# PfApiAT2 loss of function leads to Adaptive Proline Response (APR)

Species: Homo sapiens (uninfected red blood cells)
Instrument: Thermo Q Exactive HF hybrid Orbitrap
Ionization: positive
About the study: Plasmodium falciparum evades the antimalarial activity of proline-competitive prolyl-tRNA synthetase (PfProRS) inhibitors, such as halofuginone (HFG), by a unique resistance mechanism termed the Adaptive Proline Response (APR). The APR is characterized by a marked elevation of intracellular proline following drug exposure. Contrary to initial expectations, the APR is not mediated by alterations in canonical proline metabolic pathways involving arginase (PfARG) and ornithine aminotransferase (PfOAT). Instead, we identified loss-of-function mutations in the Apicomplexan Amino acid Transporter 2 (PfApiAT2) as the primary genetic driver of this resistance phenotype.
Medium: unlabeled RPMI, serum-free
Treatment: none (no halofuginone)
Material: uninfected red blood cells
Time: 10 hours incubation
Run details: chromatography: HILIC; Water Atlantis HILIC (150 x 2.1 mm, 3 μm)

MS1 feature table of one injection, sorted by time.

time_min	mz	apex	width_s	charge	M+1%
4.11	80.948	3.5e5	5	-	-
4.12	139.050	1.1e6	10	-	-
4.12	186.213	1.0e6	6	-	-
4.12	338.341	4.2e5	2	-	-
4.12	448.050	3.0e5	24	-	-
4.12	499.056	2.7e5	7	-	-
4.12	253.164	2.2e5	14	-	-
4.12	179.040	2.1e5	4	-	-
4.12	239.149	2.0e5	38	-	-
4.13	86.096	2.1e5	12	-	-
4.14	186.207	2.2e5	3	-	-
4.14	614.180	5.6e5	1	1	47
4.14	667.138	4.1e5	1	-	-
4.14	666.132	3.7e5	1	-	-
4.14	667.183	2.2e5	1	-	-
4.14	649.149	2.2e5	2	-	-
4.14	104.107	1.9e5	1	-	-
4.15	121.040	9.0e5	4	-	-
4.17	338.341	4.6e5	2	1	27
4.17	654.151	4.2e5	2	-	-
4.17	121.040	7.8e5	5	-	-
4.20	86.096	2.5e5	9	-	-
4.22	214.080	2.6e5	40	-	-
4.22	678.477	4.2e5	7	1	41
4.23	186.213	1.1e6	12	-	-
4.23	705.182	3.5e5	4	-	-
4.23	184.206	2.9e5	6	-	-
4.23	497.059	2.2e5	3	-	-
4.24	703.184	8.6e5	4	-	-
4.24	187.218	4.9e5	8	-	-
4.24	685.148	2.9e5	5	-	-
4.25	686.157	3.2e5	4	1	37
4.25	704.187	3.3e5	5	-	-
4.27	187.218	5.2e5	1	-	-
4.27	648.164	2.3e5	9	1	45
4.27	664.462	3.1e5	12	-	-
4.28	651.144	9.4e5	10	-	-
4.29	187.218	4.6e5	1	-	-
4.30	89.060	4.3e5	11	-	-
4.30	214.100	2.1e5	3	-	-
4.31	133.086	5.9e5	11	-	-
4.31	177.112	2.6e5	13	-	-
4.31	187.218	5.7e5	2	-	-
4.32	214.100	2.2e5	2	-	-
4.32	127.039	2.5e5	5	-	-
4.32	215.089	2.0e5	5	-	-
4.33	217.104	1.2e6	13	-	-
4.33	196.126	8.5e5	12	-	-
4.33	187.218	5.9e5	3	-	-
4.33	298.096	3.7e5	11	-	-
4.33	166.097	2.9e5	48	-	-
4.33	653.154	2.1e5	6	-	-
4.34	654.149	2.6e5	8	-	-
4.34	186.214	1.4e6	5	-	-
4.35	186.238	2.1e5	5	-	-
4.35	74.096	5.7e5	8	-	-
4.37	314.091	5.6e5	9	-	-
4.38	187.218	5.8e5	1	1	12
4.39	130.061	6.6e5	4	-	-
4.39	74.096	5.3e5	3	-	-
4.39	83.060	3.5e5	20	-	-
4.39	86.096	2.8e5	6	-	-
4.40	141.000	1.5e6	73	-	-
4.40	160.023	3.2e5	87	-	-
4.40	214.100	2.6e5	6	-	-
4.43	173.067	1.5e6	9	-	-
4.43	284.325	3.9e5	2	-	-
4.43	113.035	2.7e5	10	-	-
4.44	212.074	2.9e5	27	-	-
4.44	186.213	1.6e6	7	-	-
4.45	186.238	2.1e5	4	-	-
4.45	80.948	4.5e5	46	-	-
4.45	302.070	3.3e5	20	-	-
4.46	130.061	8.6e5	6	-	-
4.46	86.096	4.4e5	6	-	-
4.46	772.612	2.1e5	6	-	-
4.46	82.945	2.1e5	15	-	-
4.47	722.503	2.7e5	9	1	34
4.48	187.218	8.1e5	6	-	-
4.48	186.238	2.9e5	3	-	-
4.49	550.628	4.3e5	7	-	-
4.51	187.218	9.0e5	4	-	-
4.51	708.488	2.6e5	5	-	-
4.54	284.318	2.3e5	6	-	-
4.54	215.088	2.0e5	3	-	-
4.55	118.065	1.1e6	55	-	-
4.55	74.096	7.1e5	8	-	-
4.55	520.509	4.0e5	2	-	-
4.55	214.079	2.9e5	32	-	-
4.56	83.576	6.8e5	10	-	-
4.56	551.632	2.3e5	1	-	-
4.56	672.179	1.9e5	4	-	-
4.56	187.218	9.2e5	2	-	-
4.56	86.096	5.7e5	5	-	-
4.56	334.271	2.2e5	4	-	-
4.57	284.347	2.8e5	6	-	-
4.58	139.050	1.2e6	7	-	-
4.58	83.576	7.2e5	1	-	-
4.59	189.232	2.0e5	2	-	-
4.59	115.050	1.9e5	5	-	-
4.59	77.038	2.0e5	12	-	-
4.60	186.235	5.3e5	3	-	-
4.60	83.576	7.2e5	1	-	-
4.60	214.099	2.5e5	2	-	-
4.61	149.023	2.8e5	2	-	-
4.62	711.067	2.4e5	5	-	-
4.62	335.329	2.9e5	5	-	-
4.64	97.028	3.5e5	4	-	-
4.64	83.576	7.5e5	2	-	-
4.65	214.100	3.5e5	3	-	-
4.65	348.325	2.5e5	6	-	-
4.65	215.089	2.2e5	6	-	-
4.66	284.347	3.8e5	5	-	-
4.66	286.273	3.2e5	11	-	-
4.66	306.278	2.0e5	10	-	-
4.66	131.162	1.5e6	12	-	-
4.66	83.576	1.2e6	2	-	-
4.66	362.341	9.2e5	2	1	30
4.66	338.049	8.1e5	2	-	-
4.66	350.305	7.7e5	14	-	-
4.66	446.053	6.8e5	1	-	-
4.66	340.046	6.4e5	4	-	-
4.66	332.330	6.0e5	2	-	-
4.66	444.056	5.6e5	1	-	-
4.66	200.237	4.9e5	7	-	-
4.66	336.052	4.6e5	3	-	-
4.66	359.305	3.9e5	2	-	-
4.66	298.346	3.8e5	4	-	-
4.66	170.154	3.7e5	2	-	-
4.66	186.202	3.5e5	5	-	-
4.66	713.064	3.3e5	2	-	-
4.66	499.056	3.3e5	7	-	-
4.66	177.043	3.1e5	5	-	-
4.66	107.070	2.8e5	7	-	-
4.66	83.827	2.7e5	10	-	-
4.66	320.295	2.5e5	8	-	-
4.66	314.217	2.4e5	8	-	-
4.66	265.118	2.2e5	9	-	-
4.66	335.008	2.1e5	14	-	-
4.68	242.284	6.5e5	3	-	-
4.68	159.030	5.3e5	124	-	-
4.68	298.284	2.6e5	2	-	-
4.69	334.283	8.7e5	8	-	-
4.69	334.348	2.8e5	2	-	-
4.69	182.081	2.4e5	7	-	-
4.69	83.576	9.8e5	1	-	-
4.69	334.354	2.7e5	2	-	-
4.70	270.315	5.6e5	4	-	-
4.70	304.299	3.5e5	5	-	-
4.70	141.000	1.9e6	135	-	-
4.70	333.618	2.1e5	13	-	-
4.71	351.308	2.0e5	14	-	-
4.71	316.284	2.1e5	4	-	-
4.71	114.127	1.9e5	6	-	-
4.72	368.424	4.6e5	10	-	-
4.72	186.155	4.5e5	4	-	-
4.72	186.240	4.3e5	9	-	-
4.72	410.412	2.3e5	7	-	-
4.72	249.185	2.0e5	4	-	-
4.72	186.235	8.5e5	9	-	-
4.72	184.206	3.2e5	8	-	-
4.72	216.096	2.4e5	6	-	-
4.72	189.231	2.1e5	4	-	-
4.73	215.088	2.2e5	2	-	-
4.74	338.341	3.4e5	3	-	-
4.75	86.096	8.2e5	9	-	-
4.75	216.095	2.3e5	3	-	-
4.75	186.512	4.4e5	12	-	-
4.75	312.362	3.5e5	7	-	-
4.75	142.159	2.8e5	10	-	-
4.75	501.053	2.1e5	15	-	-
4.76	286.337	2.0e6	6	-	-
4.76	187.218	1.8e6	11	1	17
4.76	348.289	1.4e6	16	1	25
4.76	330.300	1.1e6	7	-	-
4.76	230.247	4.9e5	5	-	-
4.76	185.934	4.6e5	13	-	-
4.76	98.512	2.7e5	6	-	-
4.76	272.294	2.5e5	9	-	-
4.76	179.041	2.1e5	12	-	-
4.76	229.272	2.0e5	9	-	-
4.76	284.314	7.0e5	8	-	-
4.76	284.318	4.5e5	6	-	-
4.76	128.143	4.4e5	6	-	-
4.76	262.180	2.4e5	2	-	-
4.76	497.059	2.2e5	2	-	-
4.76	110.020	2.2e5	3	-	-
4.77	244.263	9.5e5	7	-	-
4.77	182.190	2.3e5	6	-	-
4.77	499.056	2.3e5	13	-	-
4.77	103.956	2.2e5	5	-	-
4.77	215.089	2.1e5	9	-	-
4.78	85.028	1.2e6	21	-	-
4.78	209.201	2.0e5	4	-	-
4.80	200.201	8.5e5	9	-	-
4.80	71.081	2.9e5	11	-	-
4.80	274.274	2.6e5	6	-	-
4.80	89.060	6.3e5	3	-	-
4.80	218.211	4.4e5	11	1	13
4.80	715.062	2.0e5	13	-	-
4.81	98.512	5.6e5	1	-	-
4.81	146.081	2.0e5	5	-	-
4.81	187.060	2.0e5	9	-	-
4.81	381.253	2.8e5	2	1	42
4.82	74.096	1.3e6	6	-	-
4.82	89.060	5.9e5	1	-	-
4.82	367.237	3.1e5	3	-	-
4.83	85.028	9.2e5	1	1	7
4.83	257.178	3.5e5	9	1	20
4.83	144.174	2.4e5	9	-	-
4.83	99.044	2.1e5	8	-	-
4.83	144.982	1.5e6	24	-	-
4.84	146.980	7.3e5	12	-	-
4.84	98.512	6.5e5	1	-	-
4.84	109.084	6.5e5	11	-	-
4.84	110.020	2.4e5	2	-	-
4.84	133.086	1.1e6	4	-	-
4.84	228.268	1.1e6	9	-	-
4.85	131.163	1.5e6	1	-	-
4.85	298.310	1.3e6	9	-	-
4.85	174.112	5.0e5	9	-	-
4.85	251.046	2.4e5	3	-	-
4.85	151.096	3.7e5	9	-	-
4.85	144.138	2.7e5	10	-	-
4.86	133.086	1.0e6	2	-	-
4.86	83.060	5.0e5	16	-	-
4.86	130.086	2.3e5	9	-	-
4.87	85.028	8.1e5	2	-	-
4.88	300.325	2.6e5	9	-	-
4.88	342.043	2.4e5	16	-	-
4.88	158.096	6.2e5	4	1	11
4.88	299.313	2.8e5	9	-	-
4.89	177.112	7.1e5	9	-	-
4.89	89.060	6.1e5	3	-	-
4.89	122.097	1.1e6	3	-	-
4.89	276.074	3.3e5	9	-	-
4.89	142.122	2.2e5	10	1	11
4.90	98.512	2.1e5	1	-	-
4.90	146.154	6.2e5	11	-	-
4.90	245.157	2.9e5	5	-	-
4.91	133.086	7.6e5	2	-	-
4.91	102.128	8.4e5	11	-	-
4.93	122.097	1.2e6	4	1	8
4.93	98.512	5.6e5	1	-	-
4.93	172.956	2.9e5	2	-	-
4.93	189.087	2.7e5	7	-	-
4.94	175.071	8.9e5	9	1	7
4.94	459.250	2.5e5	2	1	26
4.94	441.239	7.6e5	3	1	28
4.95	419.255	2.3e5	2	-	-
4.95	361.273	2.0e5	3	-	-
4.95	738.506	4.6e5	3	1	43
4.95	469.271	3.2e5	3	1	26
4.95	623.502	3.2e5	2	1	52
4.95	723.494	2.5e5	2	1	43
4.95	421.271	2.2e5	2	-	-
4.95	463.391	2.2e5	2	1	29
4.95	683.499	2.0e5	3	1	48
4.96	577.519	2.0e6	2	1	40
4.96	692.521	1.7e6	2	1	44
4.96	603.534	1.7e6	2	1	42
4.96	718.537	1.6e6	2	1	44
4.96	742.537	1.4e6	3	1	50
4.96	716.521	1.1e6	2	1	41
4.96	697.478	8.5e5	2	1	39
4.96	601.519	8.4e5	2	1	39
4.96	605.550	7.7e5	2	1	47
4.96	625.518	7.3e5	2	1	48
4.96	435.359	6.4e5	2	1	29
4.96	720.552	6.0e5	2	1	36
4.96	740.521	5.6e5	3	1	44
4.96	393.239	4.9e5	2	1	18
4.96	725.509	4.6e5	3	1	46
4.96	673.478	4.5e5	2	1	37
4.96	653.550	2.5e5	2	1	38
4.96	287.236	2.4e5	3	1	28
4.96	709.515	2.3e5	3	1	50
4.96	417.239	2.2e5	2	1	26
4.96	711.530	2.1e5	3	1	43
4.96	766.534	2.1e5	3	1	52
4.96	651.533	2.1e5	2	1	43
4.96	701.509	2.0e5	2	1	40
4.96	147.076	1.5e6	2	1	6
4.96	227.033	1.4e6	2	1	5
4.96	695.461	2.0e5	2	1	43
4.96	432.280	2.0e5	2	1	22
4.96	721.479	2.0e5	3	-	-
4.97	127.039	1.1e6	2	-	-
4.97	97.029	6.0e5	1	-	-
4.97	388.253	3.4e5	2	1	14
4.97	145.049	1.9e6	2	1	6
4.97	85.028	1.6e6	1	-	-
4.97	163.060	4.6e5	2	-	-
4.97	223.081	4.0e5	2	-	-
4.97	344.227	3.3e5	3	1	15
4.97	162.076	2.9e5	2	-	-
4.97	138.043	2.2e5	3	-	-
4.97	167.091	2.0e5	1	-	-
4.98	203.052	1.0e6	2	-	-
4.98	652.152	1.9e6	2	1	33
4.98	667.184	3.2e5	2	1	39
4.98	74.352	2.1e5	2	-	-
4.98	214.100	2.0e5	4	-	-
4.99	709.205	3.7e5	4	1	46
4.99	79.021	3.4e5	4	-	-
4.99	369.084	2.9e5	1	-	-
4.99	675.222	2.2e5	6	-	-
4.99	182.103	2.1e5	5	-	-
4.99	614.180	1.8e6	9	1	39
4.99	124.087	1.7e6	10	-	-
4.99	674.134	1.4e6	7	1	41
4.99	165.076	5.9e5	6	1	7
4.99	695.214	5.1e5	4	1	44
4.99	223.988	4.0e5	28	-	-
4.99	666.131	4.0e5	4	1	58
4.99	149.023	3.3e5	47	-	-
4.99	284.206	3.2e5	4	-	-
4.99	77.467	3.2e5	4	-	-
4.99	657.202	2.0e5	5	1	40
4.99	231.143	2.0e5	39	-	-
4.99	452.849	2.0e5	4	2	56
5.00	108.081	1.3e6	3	-	-
5.00	461.363	9.0e5	4	2	62
5.00	214.079	3.2e5	67	-	-
5.02	144.982	3.8e5	6	-	-
5.02	123.081	3.5e5	10	1	9
5.02	104.107	2.6e5	2	-	-
5.02	172.956	5.6e5	5	-	-
5.02	131.930	3.4e5	2	-	-
5.02	110.020	3.0e5	2	-	-
5.02	113.964	2.3e5	2	-	-
5.04	214.100	2.0e5	2	-	-
5.04	182.985	8.5e5	10	-	-
5.04	141.958	6.7e5	17	-	-
5.04	83.060	3.5e5	14	-	-
5.04	684.162	2.2e5	4	-	-
5.05	447.347	5.1e5	4	2	45
5.05	573.357	2.8e5	5	2	71
5.06	449.148	5.0e5	3	1	18
5.06	466.175	4.3e5	3	1	23
5.06	214.100	2.2e5	2	-	-
5.07	118.065	9.2e5	14	-	-
5.07	351.265	2.3e5	1	-	-
5.07	670.182	1.1e6	1	-	-
5.07	671.176	8.6e5	1	-	-
5.07	195.123	6.6e5	1	1	10
5.08	108.081	1.3e6	5	-	-
5.09	159.969	2.9e5	9	-	-
5.09	187.057	3.6e5	9	-	-
5.09	214.100	2.3e5	5	-	-
5.10	499.815	3.0e5	5	2	33
5.12	499.313	4.7e5	6	-	-
5.12	266.124	2.2e5	8	-	-
5.12	108.081	1.3e6	1	-	-
5.13	124.087	1.7e6	4	-	-
5.13	123.081	2.9e5	13	-	-
5.13	100.076	2.9e5	18	-	-
5.14	108.081	1.3e6	2	-	-
5.14	323.234	4.9e5	3	1	19
5.14	504.301	2.6e5	8	1	27
5.16	118.086	2.3e5	13	-	-
5.17	108.081	1.4e6	2	-	-
5.17	263.073	4.8e5	11	-	-
5.17	125.071	3.1e5	10	-	-
5.20	214.100	2.4e5	2	-	-
5.21	469.862	5.5e5	5	2	38
5.21	184.985	2.1e5	10	-	-
5.21	104.107	3.7e5	3	-	-
5.21	118.086	2.5e5	15	-	-
5.22	651.145	1.4e6	19	-	-
5.22	653.141	4.4e5	19	-	-
5.22	146.081	4.1e5	28	-	-
5.22	143.081	3.5e5	6	-	-
5.22	247.166	2.3e5	9	-	-
5.22	116.071	2.1e5	8	-	-
5.22	469.360	1.1e6	5	1	19
5.22	118.065	8.2e5	1	-	-
5.22	130.159	7.4e5	17	-	-
5.22	161.092	4.1e5	6	-	-
5.22	125.071	3.3e5	12	-	-
5.22	458.321	2.7e5	5	2	55
5.22	595.371	2.7e5	6	2	70
5.22	89.060	2.0e5	4	-	-
5.22	177.112	2.0e5	7	-	-
5.24	108.081	1.3e6	3	-	-
5.24	133.097	2.0e5	6	-	-
5.24	214.100	2.5e5	14	-	-
5.25	306.160	1.1e6	8	-	-
5.25	204.134	2.7e5	7	-	-
5.25	80.948	2.4e5	15	-	-
5.26	108.081	1.4e6	3	-	-
5.26	118.065	7.8e5	4	-	-
5.26	521.327	4.9e5	5	1	21
5.26	451.313	3.2e5	4	2	45
5.26	158.154	2.9e5	29	-	-
5.26	133.086	2.0e5	8	-	-
5.27	328.232	1.2e6	8	1	16
5.27	181.058	2.2e5	6	-	-
5.27	521.829	3.6e5	5	-	-
5.27	100.076	2.9e5	9	-	-
